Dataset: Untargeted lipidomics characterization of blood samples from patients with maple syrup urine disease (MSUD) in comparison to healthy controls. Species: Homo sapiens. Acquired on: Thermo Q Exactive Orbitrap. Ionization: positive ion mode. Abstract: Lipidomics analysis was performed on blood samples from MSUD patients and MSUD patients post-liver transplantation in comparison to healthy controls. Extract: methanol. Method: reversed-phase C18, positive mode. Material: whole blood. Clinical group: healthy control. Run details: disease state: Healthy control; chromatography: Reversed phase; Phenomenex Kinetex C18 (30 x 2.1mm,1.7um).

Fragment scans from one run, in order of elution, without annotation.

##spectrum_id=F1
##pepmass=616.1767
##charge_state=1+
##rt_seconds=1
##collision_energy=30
72.010 : 24
75.899 : 23
77.084 : 24
163.183 : 24
263.267 : 33
404.233 : 23
405.246 : 25
431.766 : 28
557.163 : 58
616.173 : 100

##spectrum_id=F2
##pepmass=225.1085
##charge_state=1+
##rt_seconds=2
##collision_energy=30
51.963 : 4
59.038 : 4
101.009 : 7
119.019 : 68
121.006 : 4
124.025 : 8
137.029 : 30
142.035 : 100
160.045 : 39
161.066 : 36
179.077 : 27

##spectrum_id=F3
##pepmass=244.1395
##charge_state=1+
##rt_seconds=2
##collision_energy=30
64.948 : 6
84.047 : 6
85.102 : 6
101.009 : 19
119.019 : 71
137.030 : 41
142.035 : 66
160.045 : 20
161.066 : 100
179.077 : 62
180.839 : 7
184.082 : 11

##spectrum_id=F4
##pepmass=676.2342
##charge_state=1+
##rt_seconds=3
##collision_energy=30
51.051 : 27
100.870 : 34
148.809 : 36
199.768 : 35
294.354 : 36
373.095 : 43
616.171 : 100

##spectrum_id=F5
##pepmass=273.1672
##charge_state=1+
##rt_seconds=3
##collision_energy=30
58.839 : 8
63.482 : 8
91.551 : 48
95.244 : 10
175.036 : 9
196.923 : 9
267.436 : 10
273.167 : 100

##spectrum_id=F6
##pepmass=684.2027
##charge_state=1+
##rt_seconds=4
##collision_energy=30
54.024 : 76
114.130 : 75
398.361 : 100

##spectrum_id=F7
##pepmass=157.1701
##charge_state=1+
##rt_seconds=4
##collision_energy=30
54.105 : 6
55.881 : 5
58.860 : 5
59.517 : 5
94.782 : 6
101.108 : 8
157.170 : 100

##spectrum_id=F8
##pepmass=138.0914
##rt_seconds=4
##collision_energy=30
64.094 : 1
138.091 : 100

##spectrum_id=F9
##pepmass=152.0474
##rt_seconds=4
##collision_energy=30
58.066 : 15
59.074 : 27
64.083 : 4
152.047 : 100

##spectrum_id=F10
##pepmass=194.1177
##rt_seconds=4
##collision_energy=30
58.066 : 15
62.077 : 9
135.044 : 24
194.118 : 100

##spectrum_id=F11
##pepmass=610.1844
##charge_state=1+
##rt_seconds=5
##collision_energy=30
54.511 : 72
59.805 : 76
60.847 : 76
62.005 : 74
62.794 : 77
64.481 : 74
67.866 : 88
83.418 : 82
91.058 : 98
128.104 : 95
136.196 : 98
199.627 : 90
352.547 : 100

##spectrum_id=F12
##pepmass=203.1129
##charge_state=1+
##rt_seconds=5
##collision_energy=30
53.291 : 48
57.789 : 45
71.391 : 51
89.272 : 56
91.553 : 100
94.235 : 57
97.726 : 53
185.953 : 64

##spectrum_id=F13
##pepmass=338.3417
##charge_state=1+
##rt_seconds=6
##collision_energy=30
52.214 : 35
53.677 : 33
67.072 : 39
72.319 : 38
84.478 : 37
91.554 : 100
94.564 : 41
108.400 : 50
120.515 : 39
129.975 : 45
153.624 : 41
251.543 : 49

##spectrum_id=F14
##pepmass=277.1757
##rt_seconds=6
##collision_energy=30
130.087 : 67
134.023 : 46
139.824 : 48
174.113 : 71
248.827 : 56
277.174 : 100

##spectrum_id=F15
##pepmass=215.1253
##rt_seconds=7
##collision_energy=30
50.132 : 20
59.541 : 21
62.250 : 22
90.677 : 24
99.254 : 29
141.598 : 32
166.695 : 28
195.733 : 26
215.126 : 100

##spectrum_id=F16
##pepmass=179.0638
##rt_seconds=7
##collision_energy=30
63.568 : 9
66.293 : 12
66.428 : 10
73.479 : 11
89.855 : 10
91.554 : 31
167.290 : 11
179.064 : 100

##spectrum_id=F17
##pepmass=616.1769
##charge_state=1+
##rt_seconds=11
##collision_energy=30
84.932 : 24
101.137 : 27
178.921 : 29
205.140 : 27
549.383 : 33
557.164 : 53
616.176 : 100

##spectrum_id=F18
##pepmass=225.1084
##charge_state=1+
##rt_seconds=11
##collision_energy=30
101.009 : 16
119.019 : 59
124.025 : 9
137.030 : 24
142.035 : 100
155.853 : 2
160.046 : 34
161.066 : 31
165.051 : 4
179.040 : 3
179.076 : 24
184.084 : 3

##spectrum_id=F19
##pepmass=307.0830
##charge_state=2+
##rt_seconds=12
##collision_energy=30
56.073 : 26
84.045 : 100
91.551 : 58
91.556 : 45
93.064 : 26
114.894 : 58
130.050 : 63
190.419 : 39
191.041 : 48
207.231 : 34
287.295 : 44
346.750 : 35
352.190 : 46

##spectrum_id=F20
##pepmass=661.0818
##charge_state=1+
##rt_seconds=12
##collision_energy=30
138.099 : 10
254.255 : 11
307.106 : 10
324.193 : 11
353.026 : 78
354.026 : 71
405.010 : 18
409.763 : 10
465.321 : 10
474.026 : 11
528.043 : 17
546.054 : 32
551.066 : 10
661.084 : 100

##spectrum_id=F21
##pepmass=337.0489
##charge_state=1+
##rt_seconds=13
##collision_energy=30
221.074 : 2
223.090 : 2
235.018 : 1
247.054 : 5
249.070 : 1
251.049 : 2
265.064 : 36
277.028 : 7
283.075 : 8
291.044 : 2
293.060 : 3
309.054 : 18
319.040 : 1
337.049 : 100

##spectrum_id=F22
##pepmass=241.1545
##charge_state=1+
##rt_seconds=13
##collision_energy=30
58.066 : 1
84.082 : 1
128.107 : 1
196.097 : 1
241.154 : 100

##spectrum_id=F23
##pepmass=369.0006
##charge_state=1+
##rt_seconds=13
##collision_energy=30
112.896 : 3
114.893 : 3
180.904 : 2
253.795 : 2
261.846 : 2
267.004 : 2
281.020 : 3
285.014 : 3
297.015 : 5
307.001 : 3
322.997 : 2
325.010 : 17
343.022 : 4
369.000 : 100

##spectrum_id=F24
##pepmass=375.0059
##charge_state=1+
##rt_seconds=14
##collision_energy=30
112.896 : 25
114.893 : 7
136.940 : 2
147.113 : 2
180.904 : 3
196.877 : 6
201.124 : 2
260.199 : 2
314.985 : 2
315.067 : 5
329.003 : 2
331.018 : 2
356.992 : 2
375.006 : 100

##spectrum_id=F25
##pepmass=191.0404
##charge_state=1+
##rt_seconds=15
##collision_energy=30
62.983 : 3
114.893 : 13
116.891 : 4
149.024 : 3
173.030 : 14
191.040 : 100

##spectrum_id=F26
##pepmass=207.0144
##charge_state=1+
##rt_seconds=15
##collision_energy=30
58.892 : 3
62.983 : 4
94.930 : 5
120.081 : 33
166.084 : 75
184.072 : 4
207.014 : 100

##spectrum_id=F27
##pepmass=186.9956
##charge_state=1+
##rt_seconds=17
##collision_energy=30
104.993 : 100
112.896 : 4

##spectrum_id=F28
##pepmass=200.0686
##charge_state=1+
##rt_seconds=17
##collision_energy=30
81.938 : 8
136.921 : 8
140.995 : 100
178.114 : 11
200.068 : 71

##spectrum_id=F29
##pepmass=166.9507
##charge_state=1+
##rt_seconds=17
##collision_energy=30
81.036 : 8
94.930 : 11
121.085 : 100
126.022 : 40

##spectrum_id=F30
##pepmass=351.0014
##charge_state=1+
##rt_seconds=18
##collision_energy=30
86.052 : 4
91.013 : 3
94.930 : 11
96.928 : 10
104.107 : 4
104.993 : 100
112.896 : 33
114.893 : 6
119.885 : 3
176.875 : 15
186.995 : 49
196.877 : 6
212.875 : 4

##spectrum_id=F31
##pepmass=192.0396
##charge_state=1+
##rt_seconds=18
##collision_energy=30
78.957 : 47
81.019 : 37
84.057 : 39
94.930 : 43
149.992 : 47
174.149 : 100
192.041 : 77

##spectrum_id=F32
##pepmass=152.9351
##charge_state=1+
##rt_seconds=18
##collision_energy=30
65.908 : 4
78.956 : 20
94.930 : 100

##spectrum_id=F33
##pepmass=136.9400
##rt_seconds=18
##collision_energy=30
56.761 : 33
57.352 : 33
59.034 : 33
64.801 : 35
91.553 : 68
136.940 : 100

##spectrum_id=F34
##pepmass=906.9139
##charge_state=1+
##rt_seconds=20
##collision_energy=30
76.894 : 14
108.975 : 12
112.896 : 43
136.940 : 100
176.876 : 25
218.944 : 33
234.917 : 30
236.913 : 18
300.945 : 29
316.920 : 26
595.708 : 12
622.460 : 15

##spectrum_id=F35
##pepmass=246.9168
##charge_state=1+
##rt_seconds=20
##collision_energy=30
76.885 : 31
93.866 : 32
104.993 : 100
164.930 : 72
188.070 : 99

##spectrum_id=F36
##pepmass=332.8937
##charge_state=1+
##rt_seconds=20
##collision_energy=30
136.940 : 100

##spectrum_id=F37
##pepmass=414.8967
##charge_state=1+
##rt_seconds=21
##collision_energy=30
136.940 : 100
218.943 : 12
234.917 : 5

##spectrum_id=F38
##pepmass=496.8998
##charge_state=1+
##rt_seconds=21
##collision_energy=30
136.940 : 100
218.943 : 16
234.917 : 8

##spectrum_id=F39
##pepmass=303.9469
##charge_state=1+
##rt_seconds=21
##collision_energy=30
53.790 : 24
58.382 : 25
73.568 : 25
91.554 : 61
99.610 : 27
125.353 : 26
138.938 : 100
139.942 : 63
140.856 : 33
147.388 : 25
232.676 : 33
255.399 : 35

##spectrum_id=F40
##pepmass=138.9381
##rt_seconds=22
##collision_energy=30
83.061 : 58
94.930 : 100
110.084 : 86
121.101 : 56
135.083 : 49

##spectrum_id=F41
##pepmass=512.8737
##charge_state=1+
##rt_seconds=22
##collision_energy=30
136.940 : 100
176.875 : 2
218.943 : 15
234.917 : 15

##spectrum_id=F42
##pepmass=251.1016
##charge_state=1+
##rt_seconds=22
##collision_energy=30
50.022 : 18
53.994 : 18
56.019 : 20
59.050 : 64
90.008 : 24
94.930 : 69
112.896 : 39
128.956 : 24
167.981 : 30
201.106 : 23
251.101 : 100

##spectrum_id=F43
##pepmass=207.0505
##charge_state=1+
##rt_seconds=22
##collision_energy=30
53.996 : 13
103.887 : 16
120.081 : 33
199.879 : 17
207.050 : 100

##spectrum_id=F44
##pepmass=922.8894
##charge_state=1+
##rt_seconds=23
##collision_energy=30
94.128 : 19
120.966 : 24
136.941 : 100
192.031 : 22
218.942 : 38
278.026 : 24
284.974 : 25
300.945 : 57
483.868 : 23
693.610 : 23
708.877 : 23
807.609 : 27
865.487 : 28

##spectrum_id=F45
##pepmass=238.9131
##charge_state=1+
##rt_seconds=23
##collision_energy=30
66.957 : 33
80.007 : 48
86.095 : 48
105.121 : 41
105.129 : 38
138.938 : 100

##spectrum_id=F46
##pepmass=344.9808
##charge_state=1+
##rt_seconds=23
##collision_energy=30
61.997 : 28
94.930 : 100
98.920 : 36
202.887 : 56
220.896 : 33
247.023 : 33
284.056 : 32
300.242 : 34
309.241 : 36

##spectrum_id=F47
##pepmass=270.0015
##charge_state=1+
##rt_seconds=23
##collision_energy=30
98.098 : 30
104.993 : 100
105.996 : 35
139.143 : 32
191.001 : 30

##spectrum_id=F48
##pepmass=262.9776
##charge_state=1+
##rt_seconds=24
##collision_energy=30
50.010 : 14
60.887 : 18
62.072 : 18
76.972 : 16
82.886 : 18
94.930 : 22
98.920 : 100
119.020 : 31
137.029 : 20
142.882 : 18
161.066 : 24
179.077 : 27
180.170 : 25
180.904 : 64

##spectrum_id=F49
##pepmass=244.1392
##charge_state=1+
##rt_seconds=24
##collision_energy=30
63.079 : 7
84.952 : 7
101.009 : 22
104.103 : 7
119.019 : 100
121.935 : 8
137.030 : 36
142.035 : 73
142.070 : 8
160.045 : 18
161.066 : 90
179.076 : 55
184.081 : 8
186.926 : 9

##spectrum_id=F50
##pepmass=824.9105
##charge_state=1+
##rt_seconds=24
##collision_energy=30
71.030 : 19
73.071 : 24
85.927 : 20
104.897 : 24
120.845 : 24
136.940 : 100
218.944 : 29
300.944 : 28
587.300 : 31

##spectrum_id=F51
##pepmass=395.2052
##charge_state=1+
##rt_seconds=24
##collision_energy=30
160.874 : 35
162.127 : 43
206.969 : 34
208.807 : 41
214.850 : 55
286.277 : 45
300.759 : 38
395.204 : 100

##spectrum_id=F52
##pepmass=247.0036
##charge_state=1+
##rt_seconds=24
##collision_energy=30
51.971 : 27
101.994 : 28
104.993 : 100
142.080 : 39
169.805 : 40
188.071 : 68

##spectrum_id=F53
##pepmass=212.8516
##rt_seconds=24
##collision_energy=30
52.995 : 3
114.893 : 6
117.878 : 3
212.852 : 100

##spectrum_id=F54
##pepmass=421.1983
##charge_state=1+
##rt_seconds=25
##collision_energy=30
51.909 : 64
79.098 : 80
90.860 : 82
96.901 : 77
144.873 : 96
149.916 : 87
379.166 : 97
383.406 : 86
387.881 : 100
408.467 : 83

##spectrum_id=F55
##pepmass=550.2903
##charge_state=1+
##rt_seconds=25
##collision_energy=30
52.293 : 23
69.394 : 25
74.370 : 21
77.082 : 21
82.123 : 25
88.577 : 22
91.554 : 100
104.108 : 53
117.670 : 27
127.219 : 26
265.661 : 23
274.350 : 26
474.282 : 24

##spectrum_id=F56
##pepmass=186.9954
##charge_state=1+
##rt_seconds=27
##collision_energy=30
51.052 : 5
88.022 : 25
104.993 : 100

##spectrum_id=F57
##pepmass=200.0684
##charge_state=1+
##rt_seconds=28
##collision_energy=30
55.254 : 45
56.302 : 42
58.916 : 41
80.374 : 53
89.762 : 45
91.554 : 100
112.238 : 43
114.096 : 56
116.985 : 47

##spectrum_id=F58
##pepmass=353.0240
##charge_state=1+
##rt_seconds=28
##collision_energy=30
61.921 : 41
129.147 : 46
167.994 : 50
208.086 : 54
353.023 : 100

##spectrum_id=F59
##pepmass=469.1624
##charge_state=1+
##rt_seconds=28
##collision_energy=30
76.056 : 95
162.108 : 100
173.865 : 94
184.169 : 86
292.167 : 94

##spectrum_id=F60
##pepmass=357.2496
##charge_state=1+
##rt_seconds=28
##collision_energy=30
104.065 : 20
142.010 : 23
172.042 : 23
176.875 : 69
241.042 : 25
357.249 : 100

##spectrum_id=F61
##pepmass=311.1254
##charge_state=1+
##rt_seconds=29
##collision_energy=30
70.092 : 47
107.931 : 56
114.893 : 100
179.991 : 54
216.194 : 84
292.347 : 61
297.263 : 54
298.355 : 58

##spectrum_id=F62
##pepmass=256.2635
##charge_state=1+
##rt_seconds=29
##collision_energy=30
79.929 : 52
85.008 : 56
256.264 : 100

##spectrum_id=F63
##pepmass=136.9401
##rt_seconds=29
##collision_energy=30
54.216 : 66
55.162 : 72
57.249 : 72
68.707 : 82
70.421 : 80
73.411 : 79
106.397 : 77
120.419 : 73
130.684 : 100

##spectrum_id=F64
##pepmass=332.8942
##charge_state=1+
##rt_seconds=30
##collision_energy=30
61.284 : 3
67.115 : 2
91.556 : 4
121.928 : 3
136.940 : 100
248.692 : 2
278.504 : 2

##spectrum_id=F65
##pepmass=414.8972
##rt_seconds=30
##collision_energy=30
119.086 : 100
135.080 : 3
136.940 : 25

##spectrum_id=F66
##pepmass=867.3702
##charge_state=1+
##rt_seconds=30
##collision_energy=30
130.880 : 9
220.927 : 10
352.098 : 9
453.168 : 100
697.753 : 10

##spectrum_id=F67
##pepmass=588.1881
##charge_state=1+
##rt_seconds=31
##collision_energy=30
54.010 : 53
110.093 : 55
137.172 : 51
588.187 : 100

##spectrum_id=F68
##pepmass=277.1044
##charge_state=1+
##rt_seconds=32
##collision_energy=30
96.927 : 62
112.895 : 67
157.049 : 67
235.936 : 56
248.904 : 56
277.104 : 100

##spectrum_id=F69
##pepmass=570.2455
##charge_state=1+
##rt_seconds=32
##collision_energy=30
156.042 : 100
191.158 : 9
223.843 : 11
404.227 : 10
419.719 : 10
466.686 : 11

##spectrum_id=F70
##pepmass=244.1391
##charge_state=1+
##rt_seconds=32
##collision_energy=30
101.009 : 16
119.019 : 100
124.025 : 8
137.030 : 41
142.035 : 64
160.045 : 22
161.029 : 7
161.045 : 3
161.066 : 81
179.040 : 4
179.076 : 56

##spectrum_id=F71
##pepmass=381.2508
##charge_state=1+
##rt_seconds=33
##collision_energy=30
55.909 : 20
78.113 : 22
294.757 : 30
381.249 : 100

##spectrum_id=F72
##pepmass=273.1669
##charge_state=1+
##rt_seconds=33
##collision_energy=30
65.976 : 10
97.072 : 10
121.126 : 10
273.167 : 100

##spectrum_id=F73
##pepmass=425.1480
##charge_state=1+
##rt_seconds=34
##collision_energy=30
55.688 : 19
59.822 : 20
69.720 : 26
83.038 : 23
91.554 : 100
132.222 : 25
282.172 : 31
282.651 : 33
425.146 : 63

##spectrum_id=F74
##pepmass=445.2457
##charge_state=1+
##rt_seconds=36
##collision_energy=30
59.061 : 100
143.091 : 7
151.979 : 7
167.995 : 8
366.059 : 9
433.210 : 8

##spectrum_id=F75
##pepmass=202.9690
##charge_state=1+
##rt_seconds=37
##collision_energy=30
74.075 : 51
119.019 : 100
137.029 : 71
179.077 : 64

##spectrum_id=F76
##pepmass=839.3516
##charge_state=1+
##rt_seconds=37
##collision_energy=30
72.823 : 34
91.554 : 100
118.085 : 35
121.007 : 35
138.480 : 35
235.069 : 39

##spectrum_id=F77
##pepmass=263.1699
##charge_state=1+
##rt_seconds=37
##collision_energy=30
71.088 : 11
85.027 : 13
101.009 : 13
119.019 : 100
137.029 : 20
161.066 : 72
179.076 : 71
181.972 : 13
224.261 : 14

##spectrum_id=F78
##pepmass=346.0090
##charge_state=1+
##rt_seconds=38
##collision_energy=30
51.066 : 33
60.590 : 33
66.877 : 39
79.387 : 34
91.553 : 100
107.548 : 41
118.384 : 40
141.971 : 51
175.470 : 40
242.643 : 46

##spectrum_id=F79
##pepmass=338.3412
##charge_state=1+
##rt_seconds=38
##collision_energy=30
52.882 : 71
84.687 : 90
95.431 : 82
108.566 : 95
123.495 : 100

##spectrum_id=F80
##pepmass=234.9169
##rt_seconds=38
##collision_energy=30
52.918 : 24
59.062 : 25
120.128 : 27
136.940 : 100

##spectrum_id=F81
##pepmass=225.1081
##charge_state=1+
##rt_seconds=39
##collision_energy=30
82.999 : 2
101.009 : 17
119.019 : 65
124.024 : 10
137.029 : 21
142.035 : 100
151.813 : 2
160.045 : 29
161.066 : 35
179.076 : 23
184.082 : 3

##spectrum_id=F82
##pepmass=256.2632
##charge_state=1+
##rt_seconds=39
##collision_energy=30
70.871 : 34
71.545 : 36
153.668 : 40
164.326 : 39
192.103 : 45
256.263 : 100

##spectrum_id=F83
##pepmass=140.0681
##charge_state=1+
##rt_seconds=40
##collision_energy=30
50.953 : 11
56.904 : 13
74.097 : 46
90.889 : 14
98.984 : 18
101.104 : 13
140.069 : 100

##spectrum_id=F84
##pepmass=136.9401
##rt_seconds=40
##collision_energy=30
89.219 : 88
112.572 : 100

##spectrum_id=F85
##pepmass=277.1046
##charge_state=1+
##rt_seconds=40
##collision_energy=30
58.038 : 37
106.004 : 44
157.050 : 61
174.113 : 100
277.103 : 64

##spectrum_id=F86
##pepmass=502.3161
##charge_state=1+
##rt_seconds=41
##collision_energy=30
58.054 : 33
88.113 : 100
130.076 : 41
215.993 : 43
250.874 : 40
343.086 : 35
344.339 : 43
484.447 : 45

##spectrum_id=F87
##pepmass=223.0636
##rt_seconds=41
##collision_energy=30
68.781 : 36
72.211 : 29
76.800 : 32
91.554 : 100
100.781 : 33
109.686 : 37
142.852 : 34
174.372 : 35
223.064 : 35

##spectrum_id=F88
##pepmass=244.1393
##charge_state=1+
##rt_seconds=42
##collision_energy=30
87.944 : 3
101.009 : 26
106.966 : 2
119.019 : 100
124.025 : 5
137.030 : 32
142.035 : 60
143.056 : 4
160.046 : 16
161.066 : 77
179.040 : 7
179.076 : 50
184.082 : 6

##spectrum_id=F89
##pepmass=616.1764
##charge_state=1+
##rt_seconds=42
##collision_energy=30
147.150 : 26
320.180 : 25
556.830 : 31
557.163 : 100
616.174 : 99

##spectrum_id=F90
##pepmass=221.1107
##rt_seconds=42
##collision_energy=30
53.979 : 7
103.922 : 9
148.823 : 9
148.987 : 10
221.110 : 100

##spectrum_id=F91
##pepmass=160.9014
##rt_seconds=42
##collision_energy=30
73.932 : 16
84.081 : 45
130.086 : 30
133.101 : 19
160.901 : 100
